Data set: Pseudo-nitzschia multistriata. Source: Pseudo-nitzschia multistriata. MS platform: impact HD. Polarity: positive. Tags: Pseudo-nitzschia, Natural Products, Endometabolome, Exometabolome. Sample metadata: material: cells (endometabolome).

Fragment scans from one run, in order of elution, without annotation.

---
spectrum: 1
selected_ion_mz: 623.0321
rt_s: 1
mzs: [331.9420, 393.9609, 413.9681, 415.9641, 455.9799, 475.9873, 477.9828, 540.0034, 558.0146, 623.0319]
intensities: [10, 17, 13, 13, 18, 19, 31, 88, 34, 100]

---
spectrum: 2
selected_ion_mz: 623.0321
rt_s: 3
mzs: [331.9431, 393.9620, 413.9691, 415.9638, 455.9813, 475.9888, 477.9848, 540.0029, 558.0135, 623.0317]
intensities: [12, 21, 15, 16, 21, 25, 38, 99, 35, 100]

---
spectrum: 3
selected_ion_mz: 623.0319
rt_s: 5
mzs: [393.9624, 413.9695, 415.9647, 455.9821, 475.9885, 477.9845, 540.0041, 541.0078, 558.0145, 623.0311]
intensities: [18, 14, 13, 16, 20, 36, 95, 12, 32, 100]

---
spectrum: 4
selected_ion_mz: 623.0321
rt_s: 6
mzs: [393.9622, 413.9684, 415.9664, 455.9803, 475.9883, 477.9850, 540.0028, 541.0068, 558.0142, 623.0327]
intensities: [19, 13, 12, 17, 21, 36, 100, 11, 34, 98]

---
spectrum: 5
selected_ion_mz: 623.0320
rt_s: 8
mzs: [393.9634, 413.9689, 415.9668, 455.9811, 475.9890, 477.9846, 540.0035, 541.0066, 558.0145, 623.0316]
intensities: [27, 13, 16, 19, 21, 37, 99, 13, 34, 100]

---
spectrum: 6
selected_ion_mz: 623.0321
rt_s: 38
mzs: [393.9616, 413.9682, 415.9651, 455.9828, 475.9881, 477.9848, 540.0036, 541.0071, 558.0156, 623.0334]
intensities: [20, 15, 15, 20, 25, 34, 94, 13, 35, 100]

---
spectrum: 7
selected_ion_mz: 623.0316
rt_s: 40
mzs: [393.9630, 413.9693, 415.9658, 455.9811, 475.9884, 477.9843, 540.0034, 541.0070, 558.0143, 623.0319]
intensities: [24, 15, 14, 22, 24, 41, 100, 12, 33, 99]

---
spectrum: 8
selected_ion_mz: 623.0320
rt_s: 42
mzs: [393.9620, 413.9691, 415.9640, 455.9810, 475.9888, 477.9851, 540.0033, 541.0076, 558.0146, 623.0318]
intensities: [23, 13, 12, 17, 22, 35, 100, 11, 33, 97]

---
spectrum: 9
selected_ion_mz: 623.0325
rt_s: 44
mzs: [331.9432, 393.9623, 413.9704, 415.9650, 455.9824, 475.9885, 477.9840, 540.0034, 558.0145, 623.0328]
intensities: [10, 20, 13, 14, 19, 22, 36, 97, 33, 100]

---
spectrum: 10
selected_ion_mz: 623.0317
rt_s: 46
mzs: [393.9625, 413.9687, 415.9647, 455.9820, 475.9887, 477.9847, 540.0034, 541.0048, 558.0137, 623.0316]
intensities: [23, 15, 14, 19, 24, 40, 92, 12, 33, 100]

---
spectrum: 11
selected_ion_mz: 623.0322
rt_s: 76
mzs: [393.9630, 413.9702, 415.9655, 455.9821, 475.9881, 477.9844, 540.0032, 541.0060, 558.0145, 623.0324]
intensities: [19, 13, 13, 18, 20, 36, 97, 11, 30, 100]

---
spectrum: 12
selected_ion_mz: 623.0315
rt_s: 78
mzs: [393.9619, 413.9690, 415.9652, 455.9804, 475.9889, 477.9841, 540.0033, 541.0063, 558.0146, 623.0322]
intensities: [25, 15, 16, 20, 23, 43, 98, 14, 37, 100]

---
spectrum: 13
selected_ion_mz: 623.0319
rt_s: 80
mzs: [393.9617, 413.9693, 415.9651, 455.9805, 475.9870, 477.9841, 540.0032, 541.0074, 558.0153, 623.0314]
intensities: [19, 17, 13, 20, 21, 39, 91, 11, 29, 100]

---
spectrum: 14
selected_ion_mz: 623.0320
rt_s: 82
mzs: [331.9411, 393.9627, 413.9695, 455.9820, 475.9876, 477.9848, 540.0035, 541.0057, 558.0150, 623.0322]
intensities: [12, 22, 17, 18, 21, 35, 96, 13, 32, 100]

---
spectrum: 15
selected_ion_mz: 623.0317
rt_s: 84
mzs: [331.9426, 393.9625, 413.9692, 415.9652, 455.9823, 475.9886, 477.9854, 540.0037, 558.0144, 623.0320]
intensities: [15, 17, 16, 14, 20, 22, 33, 92, 35, 100]

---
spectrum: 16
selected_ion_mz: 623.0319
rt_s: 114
mzs: [393.9616, 413.9680, 415.9657, 455.9810, 475.9887, 477.9842, 540.0035, 541.0060, 558.0143, 623.0322]
intensities: [20, 14, 13, 21, 25, 39, 100, 15, 38, 100]

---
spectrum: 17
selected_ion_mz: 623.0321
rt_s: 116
mzs: [331.9423, 393.9633, 413.9690, 415.9648, 455.9825, 475.9884, 477.9843, 540.0034, 558.0140, 623.0325]
intensities: [11, 19, 15, 15, 21, 22, 36, 97, 32, 100]

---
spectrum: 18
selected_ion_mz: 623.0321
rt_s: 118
mzs: [393.9618, 413.9689, 415.9662, 455.9813, 475.9891, 477.9846, 540.0035, 541.0064, 558.0148, 623.0316]
intensities: [21, 16, 13, 18, 21, 34, 92, 12, 34, 100]

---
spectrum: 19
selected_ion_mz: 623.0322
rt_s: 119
mzs: [393.9607, 413.9695, 415.9647, 455.9828, 475.9884, 477.9842, 540.0038, 541.0047, 558.0146, 623.0314]
intensities: [19, 15, 14, 19, 21, 41, 93, 12, 32, 100]

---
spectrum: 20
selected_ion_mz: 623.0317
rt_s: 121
mzs: [393.9633, 413.9688, 415.9639, 455.9815, 475.9887, 477.9838, 540.0038, 541.0073, 558.0136, 623.0317]
intensities: [21, 15, 13, 22, 24, 39, 100, 14, 37, 100]

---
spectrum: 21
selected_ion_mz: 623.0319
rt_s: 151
mzs: [331.9428, 393.9622, 413.9690, 415.9646, 455.9831, 475.9897, 477.9845, 540.0035, 558.0151, 623.0321]
intensities: [14, 20, 13, 17, 20, 24, 41, 93, 32, 100]

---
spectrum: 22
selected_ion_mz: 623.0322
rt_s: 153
mzs: [331.9418, 393.9604, 413.9676, 415.9653, 455.9828, 475.9885, 477.9849, 540.0033, 558.0155, 623.0322]
intensities: [14, 21, 13, 12, 18, 23, 41, 100, 38, 100]

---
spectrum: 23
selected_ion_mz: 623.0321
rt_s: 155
mzs: [393.9626, 413.9699, 415.9654, 455.9816, 475.9906, 477.9838, 540.0035, 541.0068, 558.0135, 623.0320]
intensities: [20, 16, 13, 20, 25, 37, 100, 14, 36, 100]

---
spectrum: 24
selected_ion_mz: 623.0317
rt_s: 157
mzs: [393.9620, 413.9685, 415.9650, 455.9821, 475.9881, 477.9842, 540.0032, 541.0068, 558.0134, 623.0309]
intensities: [20, 15, 17, 18, 22, 37, 89, 15, 37, 100]

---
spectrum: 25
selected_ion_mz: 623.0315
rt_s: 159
mzs: [393.9637, 413.9682, 415.9633, 455.9815, 475.9894, 477.9847, 540.0038, 541.0068, 558.0140, 623.0323]
intensities: [22, 17, 15, 19, 23, 42, 92, 13, 32, 100]

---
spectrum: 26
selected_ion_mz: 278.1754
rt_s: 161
mzs: [91.0181, 105.0361, 117.0381, 155.0588, 179.0617, 191.0631, 203.0639, 205.0794, 218.0892, 233.1141]
intensities: [39, 52, 60, 38, 39, 100, 34, 55, 69, 64]

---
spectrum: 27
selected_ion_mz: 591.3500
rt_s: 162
mzs: [105.0373, 117.0392, 184.0504, 191.0620, 233.1141, 234.1160, 278.1758, 279.1781]
intensities: [1, 1, 3, 1, 11, 2, 100, 16]

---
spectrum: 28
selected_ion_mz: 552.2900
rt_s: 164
mzs: [104.0701, 124.9703, 137.0302, 184.0490, 185.0500, 277.1642, 278.1758, 279.1853, 534.2788, 552.2917]
intensities: [11, 6, 9, 100, 10, 7, 28, 6, 9, 21]

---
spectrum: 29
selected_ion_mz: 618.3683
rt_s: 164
mzs: [278.1761, 279.1796, 393.9625, 413.9712, 415.9639, 455.9812, 475.9903, 477.9854, 540.0039, 558.0133]
intensities: [71, 12, 19, 13, 13, 22, 23, 40, 100, 30]

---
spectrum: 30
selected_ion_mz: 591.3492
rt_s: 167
mzs: [105.0362, 117.0382, 233.1137, 234.1176, 278.1754, 279.1784, 280.1815]
intensities: [1, 2, 11, 2, 100, 20, 2]

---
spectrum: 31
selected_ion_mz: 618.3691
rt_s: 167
mzs: [278.1758, 279.1786, 331.9406, 393.9613, 413.9706, 455.9815, 475.9901, 477.9843, 540.0033, 558.0148]
intensities: [100, 18, 10, 20, 15, 14, 18, 34, 81, 24]

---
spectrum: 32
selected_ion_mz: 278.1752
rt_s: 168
mzs: [91.0182, 105.0364, 117.0381, 155.0589, 191.0629, 203.0643, 204.0718, 205.0798, 218.0888, 233.1137]
intensities: [45, 58, 60, 39, 100, 42, 36, 48, 79, 58]

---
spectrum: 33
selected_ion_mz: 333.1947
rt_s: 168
mzs: [81.0303, 107.0538, 109.0327, 109.0680, 110.0708, 113.0644, 127.0828, 135.0512, 136.0536, 163.0504]
intensities: [4, 6, 4, 100, 5, 4, 6, 47, 8, 17]

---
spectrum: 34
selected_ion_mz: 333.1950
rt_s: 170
mzs: [81.0331, 91.0169, 107.0526, 109.0678, 110.0723, 117.0382, 127.0826, 135.0505, 137.0685, 163.0499]
intensities: [4, 6, 9, 100, 6, 4, 8, 49, 4, 21]

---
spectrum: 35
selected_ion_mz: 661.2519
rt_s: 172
mzs: [559.2162, 560.2208, 561.2165, 587.2115, 588.2138, 619.2395, 620.2418, 621.2428, 622.2427, 661.2513]
intensities: [26, 13, 5, 9, 4, 100, 53, 27, 6, 24]

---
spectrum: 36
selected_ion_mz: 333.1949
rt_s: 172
mzs: [85.0640, 91.0173, 107.0520, 109.0675, 110.0723, 117.0384, 127.0802, 135.0513, 136.0537, 163.0505]
intensities: [4, 5, 19, 100, 14, 5, 6, 52, 7, 24]

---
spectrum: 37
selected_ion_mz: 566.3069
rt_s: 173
mzs: [104.0734, 124.9699, 137.0302, 184.0503, 185.0531, 235.0736, 535.2863, 537.3073, 548.2921, 566.3091]
intensities: [19, 8, 11, 100, 6, 5, 8, 6, 5, 18]

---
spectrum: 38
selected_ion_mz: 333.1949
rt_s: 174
mzs: [91.0191, 105.0355, 107.0512, 109.0679, 110.0717, 117.0377, 127.0823, 135.0512, 137.0668, 163.0501]
intensities: [5, 6, 19, 100, 7, 6, 4, 53, 7, 17]

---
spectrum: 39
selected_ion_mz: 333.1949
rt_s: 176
mzs: [105.0351, 107.0518, 109.0683, 110.0716, 115.0221, 127.0802, 133.0719, 135.0512, 137.0664, 163.0490]
intensities: [6, 11, 100, 7, 5, 7, 5, 41, 7, 19]

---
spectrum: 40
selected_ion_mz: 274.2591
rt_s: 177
mzs: [88.0396, 102.0580, 106.0533, 117.0402, 159.0550, 190.9752, 204.0753, 256.2480, 257.2513, 274.2585]
intensities: [13, 7, 8, 5, 12, 5, 6, 13, 7, 100]

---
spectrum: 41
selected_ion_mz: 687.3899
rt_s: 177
mzs: [109.0669, 355.1777, 356.1828, 513.1772, 514.1715, 600.2162, 659.2367, 660.2488, 661.2523, 673.2501]
intensities: [11, 100, 25, 24, 14, 25, 36, 37, 12, 22]

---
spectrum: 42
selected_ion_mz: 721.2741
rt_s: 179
mzs: [109.0701, 184.0507, 602.2379, 603.2360, 647.2379, 648.2402, 662.2606, 663.2523, 691.2570, 721.2749]
intensities: [10, 12, 13, 12, 32, 13, 30, 17, 13, 100]

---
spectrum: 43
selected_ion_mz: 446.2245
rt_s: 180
mzs: [91.0174, 93.0317, 105.0355, 107.0523, 119.0545, 133.0724, 171.0903, 274.2010, 305.1975, 306.2014]
intensities: [14, 8, 18, 8, 10, 21, 8, 19, 100, 25]

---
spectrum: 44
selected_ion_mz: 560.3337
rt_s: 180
mzs: [86.0590, 104.0729, 105.0770, 124.9687, 184.0499, 185.0555, 258.0907, 540.3047, 542.3210, 560.3328]
intensities: [4, 23, 1, 6, 100, 7, 5, 3, 4, 10]

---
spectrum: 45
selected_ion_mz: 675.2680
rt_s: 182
mzs: [184.0482, 215.1233, 643.2367, 644.2462, 645.2524, 646.2573, 658.2590, 672.3297, 673.3348, 675.2665]
intensities: [11, 12, 33, 27, 18, 12, 12, 48, 28, 100]

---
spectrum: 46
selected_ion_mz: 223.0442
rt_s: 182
mzs: [148.9950, 150.0029, 155.9469, 169.0104, 190.9784, 196.9548, 198.9709, 207.0118, 208.9908, 209.9909]
intensities: [57, 16, 15, 51, 72, 14, 15, 88, 100, 30]

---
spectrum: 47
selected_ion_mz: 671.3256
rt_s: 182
mzs: [149.0681, 184.0509, 189.1046, 215.1216, 509.2699, 510.2729, 637.2559, 645.2481, 657.2580, 671.3267]
intensities: [3, 4, 2, 2, 11, 2, 3, 2, 4, 100]

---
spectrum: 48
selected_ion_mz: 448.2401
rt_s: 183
mzs: [79.0153, 93.0328, 107.0511, 121.0699, 135.0874, 215.1617, 233.1721, 276.2197, 307.2141, 308.2175]
intensities: [14, 14, 10, 20, 21, 9, 10, 23, 100, 21]

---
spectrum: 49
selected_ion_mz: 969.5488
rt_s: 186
mzs: [133.0715, 135.0874, 147.0889, 203.1580, 213.1434, 214.1467, 231.1555, 232.1587, 323.2101, 324.2130]
intensities: [26, 11, 25, 14, 62, 11, 100, 18, 75, 17]

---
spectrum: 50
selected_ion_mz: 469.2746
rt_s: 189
mzs: [84.9916, 93.0341, 96.9932, 107.0523, 127.0084, 131.0567, 135.0877, 184.0498, 215.1598, 307.2143]
intensities: [40, 54, 42, 34, 33, 31, 79, 100, 33, 66]

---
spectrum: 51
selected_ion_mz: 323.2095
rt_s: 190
mzs: [81.0318, 93.0347, 95.0506, 107.0513, 121.0699, 131.0551, 133.0711, 135.0881, 149.1050, 215.1592]
intensities: [57, 69, 56, 66, 71, 71, 47, 100, 63, 64]

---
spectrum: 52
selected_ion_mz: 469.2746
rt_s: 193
mzs: [86.0591, 104.0739, 124.9703, 133.0732, 184.0510, 185.0560, 236.1339, 258.0854, 285.2301, 450.3044]
intensities: [5, 20, 9, 5, 100, 7, 9, 5, 6, 7]

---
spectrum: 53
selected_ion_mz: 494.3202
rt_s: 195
mzs: [86.0595, 104.0731, 124.9692, 184.0501, 185.0534, 258.0938, 311.2456, 476.3091, 494.3202]
intensities: [4, 14, 7, 100, 7, 2, 4, 3, 10]

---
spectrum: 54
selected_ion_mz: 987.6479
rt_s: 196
mzs: [104.0731, 105.0763, 184.0499, 185.0540, 476.3097, 477.3118, 494.3206, 495.3235, 496.3268, 987.6492]
intensities: [17, 1, 32, 1, 6, 2, 100, 28, 5, 6]

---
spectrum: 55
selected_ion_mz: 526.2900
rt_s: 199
mzs: [98.9502, 105.0363, 107.0526, 117.0390, 119.0542, 131.0555, 145.0735, 354.2694, 385.2658, 386.2694]
intensities: [12, 14, 12, 12, 18, 19, 14, 25, 100, 28]

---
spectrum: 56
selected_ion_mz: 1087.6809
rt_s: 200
mzs: [104.0731, 184.0497, 502.3283, 520.3370, 521.3401, 522.3402, 568.3383, 569.3430, 570.3495, 1087.6837]
intensities: [26, 68, 7, 100, 32, 5, 79, 23, 12, 7]

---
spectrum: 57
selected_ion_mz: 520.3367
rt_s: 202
mzs: [86.0597, 104.0731, 105.0770, 124.9691, 184.0500, 185.0532, 258.0933, 337.2639, 502.3255, 520.3366]
intensities: [6, 21, 2, 9, 100, 7, 2, 2, 3, 10]

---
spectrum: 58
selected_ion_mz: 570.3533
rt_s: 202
mzs: [86.0592, 104.0729, 105.0757, 124.9690, 184.0500, 185.0529, 258.0930, 552.3424, 553.3452, 570.3546]
intensities: [5, 21, 1, 7, 100, 6, 3, 3, 1, 12]

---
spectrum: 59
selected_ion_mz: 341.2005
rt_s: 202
mzs: [91.0178, 119.0539, 131.0556, 143.0568, 157.0739, 159.0541, 160.0579, 169.0755, 171.0923, 281.1751]
intensities: [10, 10, 49, 8, 11, 100, 9, 8, 9, 9]

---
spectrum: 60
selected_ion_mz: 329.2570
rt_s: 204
mzs: [81.0313, 83.0480, 95.0500, 107.0519, 121.0696, 135.0873, 149.1047, 219.1908, 237.2032, 311.2437]
intensities: [30, 36, 45, 42, 88, 100, 37, 57, 50, 30]
